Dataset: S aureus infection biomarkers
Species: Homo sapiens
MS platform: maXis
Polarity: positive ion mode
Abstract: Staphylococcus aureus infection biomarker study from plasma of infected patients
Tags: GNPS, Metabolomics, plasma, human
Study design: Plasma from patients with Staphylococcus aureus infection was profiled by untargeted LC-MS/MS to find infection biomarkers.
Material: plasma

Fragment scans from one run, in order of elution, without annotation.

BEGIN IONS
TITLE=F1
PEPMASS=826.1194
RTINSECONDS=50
188.0686 55
189.0714 7
205.0960 10
622.0296 100
623.0273 15
643.9971 4
END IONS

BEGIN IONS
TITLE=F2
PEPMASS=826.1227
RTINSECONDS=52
188.0701 40
205.0957 11
622.0282 100
623.0324 15
END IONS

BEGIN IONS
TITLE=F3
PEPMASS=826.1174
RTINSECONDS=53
146.0595 4
188.0693 44
189.0746 5
205.0969 12
621.9329 4
622.0291 100
623.0296 14
END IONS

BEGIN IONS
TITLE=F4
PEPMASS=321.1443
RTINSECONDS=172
187.0876 31
188.0941 9
189.1033 37
201.1026 14
215.1187 7
216.0911 50
217.0981 100
218.1011 11
225.1023 13
226.0882 11
228.0920 7
229.0979 13
243.1142 21
289.1201 19
END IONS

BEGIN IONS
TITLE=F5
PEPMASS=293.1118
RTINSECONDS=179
106.0717 6
134.0574 15
134.0690 14
135.0658 5
159.0947 6
162.0572 23
187.0888 31
189.0629 6
215.0812 100
216.0852 24
217.0884 6
236.1119 6
243.0780 48
244.0766 9
END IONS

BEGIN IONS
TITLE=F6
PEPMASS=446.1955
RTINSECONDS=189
174.0554 14
174.0911 11
191.1181 52
192.0668 12
210.0713 9
220.0593 10
238.0685 9
239.1169 11
255.1103 9
256.0795 10
271.1441 19
283.1039 11
299.1382 100
300.1427 22
END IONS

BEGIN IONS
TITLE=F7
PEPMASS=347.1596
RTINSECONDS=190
224.1015 16
226.1157 13
227.1175 54
228.1062 15
236.1077 13
239.1154 47
254.1171 91
255.1147 69
256.1148 23
273.1231 100
274.1056 17
274.1263 21
296.1284 11
315.1331 21
END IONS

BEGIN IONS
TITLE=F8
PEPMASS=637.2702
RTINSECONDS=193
84.0785 5
128.0670 5
130.0858 23
147.1117 9
225.1239 35
255.1121 23
283.1059 75
284.1046 7
287.1212 27
305.1389 11
323.1422 100
324.1480 12
587.2422 9
605.2460 9
END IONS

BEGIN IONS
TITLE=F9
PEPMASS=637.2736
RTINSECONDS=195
128.0704 8
130.0874 10
147.1100 10
255.1098 27
256.1203 8
283.1101 52
284.1125 12
287.1221 19
305.1350 10
323.1423 100
324.1518 12
587.2357 9
602.0173 10
605.2481 11
END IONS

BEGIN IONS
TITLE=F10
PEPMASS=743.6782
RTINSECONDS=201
120.0793 36
183.1479 30
202.0798 19
214.1169 31
240.1328 100
241.1308 21
268.1318 36
337.1500 46
344.1858 20
382.1713 31
497.1981 42
578.3068 18
680.3522 23
680.8536 21
END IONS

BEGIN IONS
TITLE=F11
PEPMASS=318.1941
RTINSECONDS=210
164.0668 8
198.0785 9
210.0909 13
212.0939 21
213.1033 38
223.0854 10
226.0725 36
227.1170 22
240.0881 19
241.0958 100
242.0974 18
255.1124 46
256.0981 30
283.1068 37
END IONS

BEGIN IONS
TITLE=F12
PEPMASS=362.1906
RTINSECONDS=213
181.0416 20
187.0864 19
214.1128 20
225.0788 25
227.0838 21
238.0843 25
241.0945 26
251.0833 26
254.1154 20
255.1060 19
256.1160 44
271.1402 37
299.1379 100
307.0988 23
END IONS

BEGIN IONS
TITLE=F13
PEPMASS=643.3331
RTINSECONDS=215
136.0783 4
189.1012 4
196.0596 4
234.0847 6
245.0774 6
325.1570 5
431.0541 5
437.1514 4
443.1435 4
602.0186 10
603.0197 5
625.3265 5
643.3344 100
END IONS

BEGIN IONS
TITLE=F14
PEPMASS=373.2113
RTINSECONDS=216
89.0602 29
133.0862 100
136.0667 20
148.0794 36
152.0665 26
162.0550 21
177.1077 50
229.0934 21
240.1562 18
241.0965 19
255.1100 18
273.1207 30
309.9502 23
331.1757 25
END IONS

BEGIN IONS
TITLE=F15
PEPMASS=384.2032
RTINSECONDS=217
133.0874 45
155.0691 32
163.0208 61
177.1072 44
181.0398 50
207.0483 58
209.0502 32
251.0779 100
253.0971 39
277.0937 89
313.2062 41
321.1197 42
331.2160 49
384.2074 61
END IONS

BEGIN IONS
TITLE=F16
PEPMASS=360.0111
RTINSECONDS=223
187.0873 8
210.0943 7
223.0865 8
225.0785 10
225.1040 8
227.1160 25
228.1028 13
242.0971 9
253.1315 8
255.1132 34
256.1163 19
287.1382 100
288.1422 13
329.1441 17
END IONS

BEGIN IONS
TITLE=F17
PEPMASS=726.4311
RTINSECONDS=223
145.0635 10
147.0467 25
190.0870 10
191.0790 26
204.0645 8
216.1001 30
217.1037 8
231.1129 11
235.0982 8
275.1021 9
287.1163 8
315.1342 28
333.1433 100
334.1472 24
END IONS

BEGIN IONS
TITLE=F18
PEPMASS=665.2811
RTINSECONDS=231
190.0860 13
215.1150 9
216.1024 13
231.1147 12
233.1283 10
241.0966 10
255.1126 14
283.1079 35
291.1348 12
301.1158 30
315.1325 28
333.0623 49
333.1452 100
334.1476 20
END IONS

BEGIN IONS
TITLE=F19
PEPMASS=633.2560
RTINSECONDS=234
241.0943 4
255.1120 100
256.1155 17
283.1064 19
299.1393 12
301.1177 65
302.1210 11
END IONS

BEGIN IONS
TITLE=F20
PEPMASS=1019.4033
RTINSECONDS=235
323.0987 32
324.1019 5
337.1129 6
355.1248 100
356.1275 19
END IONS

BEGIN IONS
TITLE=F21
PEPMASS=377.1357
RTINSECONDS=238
136.0738 50
162.0798 40
177.1014 33
187.0855 37
188.0721 24
189.1026 24
205.0964 100
206.0985 24
233.1067 19
255.1098 21
256.1191 17
297.1252 18
317.1293 23
359.1252 17
END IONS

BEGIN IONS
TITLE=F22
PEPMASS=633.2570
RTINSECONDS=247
191.0816 21
241.0954 36
255.1101 95
256.1133 34
283.1053 66
285.1194 22
299.1393 47
301.1170 100
303.1310 30
309.1193 22
315.1279 31
327.1320 41
333.1416 98
478.1947 20
END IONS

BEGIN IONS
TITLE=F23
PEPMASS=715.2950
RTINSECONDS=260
337.1149 100
338.1182 19
369.1412 40
370.1442 8
END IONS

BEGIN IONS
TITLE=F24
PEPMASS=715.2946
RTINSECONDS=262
337.1146 100
338.1191 18
369.1407 29
370.1446 6
END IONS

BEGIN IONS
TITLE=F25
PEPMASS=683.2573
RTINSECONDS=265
190.0851 33
205.0955 22
299.1368 100
300.1407 24
315.0965 43
315.1284 18
317.1094 27
333.1444 29
337.1146 38
369.1472 19
411.1587 16
429.1681 51
430.1686 16
461.1510 26
END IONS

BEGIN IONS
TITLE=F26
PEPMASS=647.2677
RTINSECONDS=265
205.0970 11
255.1135 4
283.1082 4
299.1385 100
300.1403 16
301.1249 6
315.1293 6
327.1363 9
345.1444 14
510.1837 5
554.2475 8
647.2729 36
END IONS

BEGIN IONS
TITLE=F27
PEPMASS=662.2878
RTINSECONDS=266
255.1119 100
256.1153 15
283.1065 24
284.1103 4
315.1329 45
316.1370 8
END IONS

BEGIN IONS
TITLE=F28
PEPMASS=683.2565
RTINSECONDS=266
188.0704 45
190.0854 100
191.0845 28
205.0960 45
207.1109 29
233.0894 39
315.0971 82
315.1298 35
317.1129 58
333.1427 93
337.1133 48
461.1552 62
511.1963 34
649.2465 36
END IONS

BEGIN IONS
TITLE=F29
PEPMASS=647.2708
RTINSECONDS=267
205.0975 16
255.1123 58
283.1072 36
284.1123 16
299.1366 100
300.1438 27
301.1207 15
313.1519 16
315.1317 47
325.1181 85
326.1263 26
333.1430 29
554.2433 25
647.2722 42
END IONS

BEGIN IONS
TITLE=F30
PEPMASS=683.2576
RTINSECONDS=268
188.0698 31
190.0854 77
191.0812 26
205.0968 36
231.1109 25
271.1037 26
315.0974 100
315.1344 30
317.1117 63
333.1456 79
337.1140 31
461.1575 55
511.1972 37
529.2076 26
END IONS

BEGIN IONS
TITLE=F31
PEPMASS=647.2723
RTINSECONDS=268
241.0952 28
243.1133 17
255.1113 98
256.1153 23
283.1067 100
284.1118 31
285.1224 40
299.1382 34
313.1507 17
315.1344 97
316.1346 18
325.1172 44
333.1426 66
554.2462 30
END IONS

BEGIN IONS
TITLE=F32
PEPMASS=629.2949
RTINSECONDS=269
224.1069 9
225.1087 7
227.1183 9
255.1130 100
256.1164 12
283.1080 26
285.1186 6
299.1373 35
300.1419 13
313.1527 22
314.1602 8
315.1336 57
315.1672 21
316.1361 10
END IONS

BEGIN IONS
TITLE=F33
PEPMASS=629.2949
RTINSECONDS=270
224.1069 10
227.1213 8
255.1117 100
256.1156 17
267.1137 7
283.1082 22
297.1225 9
299.1364 38
313.1526 17
314.1607 15
315.1336 56
315.1684 31
316.1318 12
407.1577 6
END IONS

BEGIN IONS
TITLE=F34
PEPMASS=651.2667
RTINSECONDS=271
190.0849 39
255.1125 56
283.1070 33
299.1029 26
299.1388 97
301.1162 100
302.1228 29
317.1150 26
325.1159 28
327.1345 25
333.1432 30
427.1495 90
445.1606 37
651.2644 40
END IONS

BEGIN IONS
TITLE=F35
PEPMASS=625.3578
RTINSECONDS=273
395.2939 14
396.2967 4
413.3047 5
431.3154 8
477.9897 5
540.0042 13
541.0106 4
558.0189 4
622.0288 100
623.0319 33
END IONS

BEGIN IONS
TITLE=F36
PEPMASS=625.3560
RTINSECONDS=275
477.9886 7
540.0052 15
541.0116 5
558.0165 5
622.0289 100
623.0330 32
END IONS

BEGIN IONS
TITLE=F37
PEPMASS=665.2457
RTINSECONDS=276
187.0850 11
188.0688 41
205.0962 27
232.0821 11
233.0901 44
291.0952 15
315.0962 73
315.1321 100
316.1004 11
316.1369 14
333.1041 16
443.1442 15
511.1971 8
529.2066 9
END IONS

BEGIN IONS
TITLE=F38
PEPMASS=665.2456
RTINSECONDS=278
187.0874 11
188.0700 74
205.0950 27
233.0918 42
269.0889 12
291.0961 22
297.1227 13
315.0991 74
315.1327 100
316.1367 18
333.1078 14
443.1463 26
511.1996 12
529.2072 14
END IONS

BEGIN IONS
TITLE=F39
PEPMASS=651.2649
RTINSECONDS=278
190.0856 45
205.0962 22
255.1115 34
283.1077 21
299.1375 100
300.1402 22
301.1180 98
302.1235 34
317.1125 21
427.1497 76
428.1519 23
429.1596 24
445.1597 35
651.2672 43
END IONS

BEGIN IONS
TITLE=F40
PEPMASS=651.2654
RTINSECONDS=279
190.0842 28
205.0952 31
255.1114 33
283.1062 24
299.1383 100
300.1416 21
301.1172 73
302.1235 22
317.1112 25
333.1445 23
427.1508 71
428.1509 29
445.1573 27
651.2705 43
END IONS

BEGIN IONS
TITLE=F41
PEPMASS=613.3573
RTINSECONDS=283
180.1013 67
213.1633 8
227.1807 9
229.1969 9
253.1929 8
255.2096 10
299.1378 23
313.1542 13
323.2664 8
349.2834 13
367.2983 16
385.3081 100
386.3108 22
403.3273 12
END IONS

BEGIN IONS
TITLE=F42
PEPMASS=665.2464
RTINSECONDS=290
172.0749 22
188.0700 60
205.0966 33
229.0963 29
233.0914 41
315.0960 100
315.1320 92
425.1311 33
443.1440 63
467.2045 25
511.1963 68
512.1988 23
528.2007 22
529.2075 51
END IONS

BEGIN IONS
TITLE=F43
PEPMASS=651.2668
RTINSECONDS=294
188.0705 8
190.0868 7
205.0968 5
255.1137 8
283.1043 8
299.1382 100
300.1414 18
301.1194 10
302.1241 7
315.0939 8
427.1476 20
475.3365 7
513.2156 7
651.2611 6
END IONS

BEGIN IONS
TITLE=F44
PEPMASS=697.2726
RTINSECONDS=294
188.0719 18
190.0850 48
191.0797 20
216.1027 19
271.1073 17
299.1020 30
317.1104 38
329.1112 100
330.1160 19
331.1272 19
333.1431 87
475.1721 36
511.1963 34
529.2099 23
END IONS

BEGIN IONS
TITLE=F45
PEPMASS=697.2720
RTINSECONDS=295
188.0678 14
190.0861 50
191.0829 19
205.0968 22
231.1102 14
271.1066 15
299.1052 15
317.1124 32
329.1118 100
333.1436 80
457.1608 17
475.1714 44
511.1973 26
529.2111 17
END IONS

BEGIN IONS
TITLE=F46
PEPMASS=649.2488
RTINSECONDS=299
255.1118 15
283.1070 8
284.1140 10
299.1378 100
300.1404 14
301.1176 33
302.1251 13
315.0944 9
333.1393 9
427.1495 31
428.1565 8
445.1574 15
475.3365 16
513.2156 8
END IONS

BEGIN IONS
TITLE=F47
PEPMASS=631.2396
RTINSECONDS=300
227.0799 9
241.0966 16
255.1121 17
283.1077 28
299.1378 93
300.1398 11
301.1183 47
302.1207 10
315.1315 16
317.1143 9
345.1432 100
346.1453 22
381.3160 11
443.1426 8
END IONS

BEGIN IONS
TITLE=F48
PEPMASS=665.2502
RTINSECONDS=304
188.0701 60
190.0857 20
205.0946 34
233.0893 24
255.1123 18
283.1088 22
299.1386 39
313.1173 21
313.1555 33
315.0952 76
315.1341 100
316.1380 25
441.1644 19
511.1960 16
END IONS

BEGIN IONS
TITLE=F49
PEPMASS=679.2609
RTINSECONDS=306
115.0372 16
188.0702 22
205.0967 17
233.0917 30
269.0883 13
297.0834 16
299.1023 8
299.1362 22
315.1323 71
316.1320 9
329.1119 100
330.1167 16
457.1583 13
645.2502 8
END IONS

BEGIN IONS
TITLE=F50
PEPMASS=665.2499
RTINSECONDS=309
188.0698 71
190.0841 22
205.0971 17
233.0916 37
255.1111 30
299.1379 64
300.1385 20
301.1156 23
313.1538 38
315.0975 61
315.1326 100
316.1373 28
441.1625 43
459.1754 20
END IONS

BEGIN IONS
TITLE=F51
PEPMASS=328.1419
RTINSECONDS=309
172.0719 8
183.0882 7
184.1026 8
199.1207 15
200.1093 10
212.0904 16
213.1023 9
225.1013 13
227.1172 100
228.1217 33
241.1319 15
254.1013 9
255.1095 65
269.1241 23
END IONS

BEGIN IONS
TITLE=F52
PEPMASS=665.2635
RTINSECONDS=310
188.0701 53
205.0956 28
229.0970 21
233.0904 41
255.1118 30
283.1077 20
299.1382 100
301.1171 32
313.1534 43
315.0988 81
315.1318 100
316.1352 27
441.1632 41
459.1690 21
END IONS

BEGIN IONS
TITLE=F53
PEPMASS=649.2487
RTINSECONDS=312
188.0705 17
205.0985 5
233.0886 10
255.1093 12
284.1181 6
291.0908 5
299.1366 100
300.1421 17
301.1169 13
313.1540 20
315.0946 18
315.1353 15
327.1360 5
399.1539 6
END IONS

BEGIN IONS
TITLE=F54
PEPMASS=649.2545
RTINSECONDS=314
188.0695 10
231.1097 9
233.0908 6
255.1124 12
283.1095 6
299.1369 100
300.1414 21
301.1166 17
302.1220 5
313.1533 5
315.0950 12
315.1317 10
327.1303 6
331.1225 6
END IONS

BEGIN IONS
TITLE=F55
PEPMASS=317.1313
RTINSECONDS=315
136.0747 14
163.0860 33
188.0927 14
191.0820 23
197.1085 13
211.1226 21
212.1308 16
225.1011 29
226.1079 15
239.1177 28
240.1238 14
271.1439 29
299.1382 100
300.1412 20
END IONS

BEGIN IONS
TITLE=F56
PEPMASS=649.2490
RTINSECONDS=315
188.0699 6
190.0859 6
205.0956 7
233.0919 9
255.1102 14
283.1086 9
299.1380 100
300.1404 22
301.1189 14
313.1559 9
315.0960 9
315.1326 10
319.1297 7
331.1279 13
END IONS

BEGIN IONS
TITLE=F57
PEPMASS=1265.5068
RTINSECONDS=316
298.1318 5
299.0969 5
299.1390 29
300.1404 7
301.1082 5
429.1577 7
583.2543 24
584.2521 5
605.2296 9
633.2570 100
634.2621 22
635.2644 8
655.2343 6
END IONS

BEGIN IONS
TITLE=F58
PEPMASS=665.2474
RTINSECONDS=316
188.0699 29
205.0967 21
233.0916 34
299.1384 100
300.1408 19
313.1529 78
314.1567 17
315.0963 67
315.1323 53
316.1344 14
441.1654 22
511.1975 19
529.2078 19
587.2153 14
END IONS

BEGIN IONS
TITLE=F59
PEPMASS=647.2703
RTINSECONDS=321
190.0847 8
299.1378 100
300.1409 16
327.1319 6
331.1259 6
441.1644 11
443.1819 6
END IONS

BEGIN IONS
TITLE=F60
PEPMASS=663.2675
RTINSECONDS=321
188.0697 11
205.0966 10
233.0909 14
255.1115 16
284.1140 12
299.1373 67
300.1426 12
313.1537 100
314.1559 20
315.0985 24
315.1324 26
316.1378 12
441.1614 37
459.1747 18
END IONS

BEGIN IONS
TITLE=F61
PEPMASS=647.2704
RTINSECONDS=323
190.0874 6
299.1396 100
300.1425 17
315.1337 4
327.1333 7
331.1296 4
441.1676 10
443.1830 6
END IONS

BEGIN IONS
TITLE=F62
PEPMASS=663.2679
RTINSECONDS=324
188.0700 11
205.0957 11
233.0920 9
255.1119 12
299.1378 99
300.1423 17
301.1169 11
313.1535 100
314.1579 21
315.0968 14
315.1335 14
329.1134 10
441.1656 24
527.2284 10
END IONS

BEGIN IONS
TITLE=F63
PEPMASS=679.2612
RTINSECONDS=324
115.0387 7
188.0698 25
205.0975 12
233.0912 26
255.1118 6
269.1256 11
297.1214 15
301.1518 20
315.0968 32
315.1327 16
329.1160 29
329.1484 100
330.1530 20
457.1609 12
END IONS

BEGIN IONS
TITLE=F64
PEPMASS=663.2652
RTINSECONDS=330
188.0711 12
205.0969 18
233.0900 13
255.1112 18
299.1364 100
300.1411 22
313.1535 100
314.1565 23
315.0968 19
315.1333 32
316.1391 13
329.1127 12
441.1675 25
527.2209 11
END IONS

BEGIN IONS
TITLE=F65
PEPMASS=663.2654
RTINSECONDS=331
188.0704 15
205.0977 20
255.1115 30
283.1067 21
299.1373 96
300.1414 20
313.1543 100
314.1585 19
315.1343 38
316.1353 17
329.1135 17
441.1626 26
459.1733 15
527.2274 19
END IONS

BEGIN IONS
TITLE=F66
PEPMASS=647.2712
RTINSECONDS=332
205.0969 4
255.1119 10
271.1081 4
283.1078 6
299.1377 28
300.1427 9
313.1536 100
314.1559 18
315.1335 10
317.1119 5
341.1481 7
441.1634 12
443.1791 9
647.2708 14
END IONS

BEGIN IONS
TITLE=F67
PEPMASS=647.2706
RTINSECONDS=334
190.0853 7
205.0966 7
255.1118 10
285.1228 5
286.1294 5
299.1378 100
300.1417 19
301.1177 10
313.1531 5
327.1326 9
329.1483 5
441.1647 14
443.1804 12
647.2711 34
END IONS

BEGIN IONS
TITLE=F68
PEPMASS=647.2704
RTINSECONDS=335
190.0853 6
205.0961 5
255.1117 9
285.1219 4
286.1299 6
299.1377 100
300.1412 19
301.1175 9
327.1324 10
329.1480 5
413.1690 4
441.1646 12
443.1798 11
647.2703 29
END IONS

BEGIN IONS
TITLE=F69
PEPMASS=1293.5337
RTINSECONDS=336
299.1379 19
300.1418 4
441.1656 4
443.1812 5
647.2712 100
648.2745 36
649.2766 8
END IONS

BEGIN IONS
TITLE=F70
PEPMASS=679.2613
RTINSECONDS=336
115.0369 29
188.0695 40
205.0932 18
233.0917 26
255.1097 19
299.1387 39
313.1537 42
315.1310 68
316.1381 20
327.1721 20
329.1132 100
330.1115 20
511.1996 19
529.2061 31
END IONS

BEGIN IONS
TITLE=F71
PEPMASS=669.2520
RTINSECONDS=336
256.0800 10
277.1288 11
299.1372 15
321.1182 13
322.1284 14
349.1179 16
371.1197 23
419.1562 43
420.1613 22
463.1458 23
464.1534 54
465.1645 100
466.1641 20
622.0311 8
END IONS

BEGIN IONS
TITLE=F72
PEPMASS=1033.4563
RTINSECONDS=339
313.1537 23
314.1560 5
441.1651 6
443.1789 7
647.2709 100
648.2732 36
649.2772 9
END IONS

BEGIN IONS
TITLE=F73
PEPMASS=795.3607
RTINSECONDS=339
313.1545 12
409.1725 100
410.1806 17
END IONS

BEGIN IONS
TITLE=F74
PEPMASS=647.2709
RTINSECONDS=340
190.0861 4
205.0971 6
255.1132 14
283.1082 4
299.1388 7
300.1463 8
313.1548 100
314.1580 21
315.1338 9
340.1419 5
341.1499 10
441.1664 14
443.1813 13
647.2722 30
END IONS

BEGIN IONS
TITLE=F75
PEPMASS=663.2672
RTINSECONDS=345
188.0705 19
205.0964 21
233.0905 14
255.1115 16
299.1368 100
300.1413 23
313.1530 98
314.1580 18
315.0959 25
315.1294 13
327.1719 30
329.1490 29
455.1875 16
661.2822 18
END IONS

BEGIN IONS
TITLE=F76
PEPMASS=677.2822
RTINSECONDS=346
188.0713 6
255.1118 6
299.1371 25
313.1528 100
314.1577 18
315.0967 5
315.1269 5
329.1155 5
329.1474 6
455.1775 4
END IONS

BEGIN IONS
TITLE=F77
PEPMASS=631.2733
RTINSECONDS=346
243.1139 6
255.1125 18
283.1108 12
285.1219 23
299.1370 62
300.1411 10
301.1164 11
311.1419 9
313.1543 100
314.1562 22
315.1352 10
315.1603 6
317.1488 5
327.1299 6
END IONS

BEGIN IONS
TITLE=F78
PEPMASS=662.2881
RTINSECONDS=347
190.0849 6
205.0975 7
255.1125 10
299.1379 100
300.1410 22
301.1178 8
313.1536 16
315.0986 6
315.1313 6
327.1326 9
329.1495 5
455.1829 13
457.1944 11
662.2900 9
END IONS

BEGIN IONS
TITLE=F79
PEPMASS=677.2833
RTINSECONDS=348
188.0709 6
205.0939 4
233.0905 6
299.1380 57
300.1403 12
313.1530 100
314.1568 18
315.0968 5
315.1334 5
329.1154 10
329.1468 13
END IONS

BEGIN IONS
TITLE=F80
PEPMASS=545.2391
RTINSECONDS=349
184.0715 9
229.0943 17
230.1025 18
231.1128 35
232.1121 8
255.1120 100
256.1158 17
283.1066 30
284.1154 14
299.1364 8
315.1317 34
316.1383 14
350.1518 8
513.2056 9
END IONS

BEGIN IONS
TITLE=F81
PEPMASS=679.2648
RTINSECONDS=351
188.0709 15
205.0943 5
233.0909 8
255.1147 5
297.0831 5
299.1369 20
301.1522 6
313.1529 100
314.1581 21
315.0962 18
315.1333 5
329.1163 10
329.1496 28
330.1515 7
END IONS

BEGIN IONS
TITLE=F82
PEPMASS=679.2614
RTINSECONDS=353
188.0695 35
233.0908 19
255.1110 16
299.1369 21
301.1533 23
313.1528 91
314.1565 18
315.0956 43
315.1301 30
316.1378 14
329.1477 100
330.1520 21
455.1820 27
473.1909 19
END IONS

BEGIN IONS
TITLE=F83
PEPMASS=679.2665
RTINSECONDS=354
188.0697 34
205.0960 9
233.0899 23
297.1228 10
299.1362 24
301.1512 17
313.1524 52
314.1542 12
315.0958 39
315.1287 13
329.1468 100
330.1501 22
455.1778 14
543.2182 10
END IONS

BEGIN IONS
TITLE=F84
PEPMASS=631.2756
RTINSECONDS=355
241.0991 11
255.1136 49
256.1161 11
283.1073 32
299.1393 90
300.1418 21
301.1212 19
311.1378 7
313.1540 100
314.1566 26
315.1326 18
327.1695 9
441.1676 9
631.2770 19
END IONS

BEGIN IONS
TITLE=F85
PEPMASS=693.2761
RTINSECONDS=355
115.0382 6
188.0696 21
205.0978 6
233.0898 10
269.0939 6
269.1275 10
297.0865 9
297.1206 11
301.1542 16
305.1122 5
329.1130 54
329.1477 100
330.1194 10
330.1517 17
END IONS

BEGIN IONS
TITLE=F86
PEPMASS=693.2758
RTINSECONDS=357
115.0379 8
188.0707 17
205.0956 6
233.0926 11
255.1133 6
269.0912 6
269.1273 13
297.1238 9
301.1549 20
329.1135 61
329.1477 100
330.1159 9
330.1502 22
347.1213 6
END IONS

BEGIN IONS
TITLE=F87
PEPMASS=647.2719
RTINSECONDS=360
205.0993 11
255.1145 16
283.1045 11
299.1377 71
300.1445 16
311.1379 12
313.1537 100
314.1566 30
315.1306 15
341.1447 17
425.1685 16
441.1649 11
443.1786 51
647.2700 21
END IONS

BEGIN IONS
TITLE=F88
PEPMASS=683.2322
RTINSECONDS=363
211.0596 16
254.0645 62
255.0699 11
313.1557 5
329.1465 6
335.1330 6
336.1076 5
351.1336 12
355.0860 5
478.1646 9
479.1418 100
480.1466 22
623.2121 10
683.2319 73
END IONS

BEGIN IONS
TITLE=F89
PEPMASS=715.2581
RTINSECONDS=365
173.0694 6
213.0973 8
309.1239 11
313.1180 6
325.1157 9
327.1294 9
351.1298 15
353.1087 22
493.1579 10
511.1683 33
512.1745 9
565.1992 6
637.2253 7
715.2573 100
END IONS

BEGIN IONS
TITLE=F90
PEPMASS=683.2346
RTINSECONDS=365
211.0576 14
254.0651 77
255.0690 7
267.0733 8
299.1295 8
313.1499 7
338.1199 6
351.1285 20
361.2773 13
462.1627 6
479.1402 100
480.1413 31
623.2144 13
683.2321 69
END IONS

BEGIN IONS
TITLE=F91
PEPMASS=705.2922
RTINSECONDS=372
125.0011 8
184.0724 100
185.0741 10
255.1092 20
283.1070 22
299.1372 12
313.1546 81
314.1577 14
315.1291 20
329.1500 12
342.1202 7
343.1086 30
343.1654 6
644.0079 10
END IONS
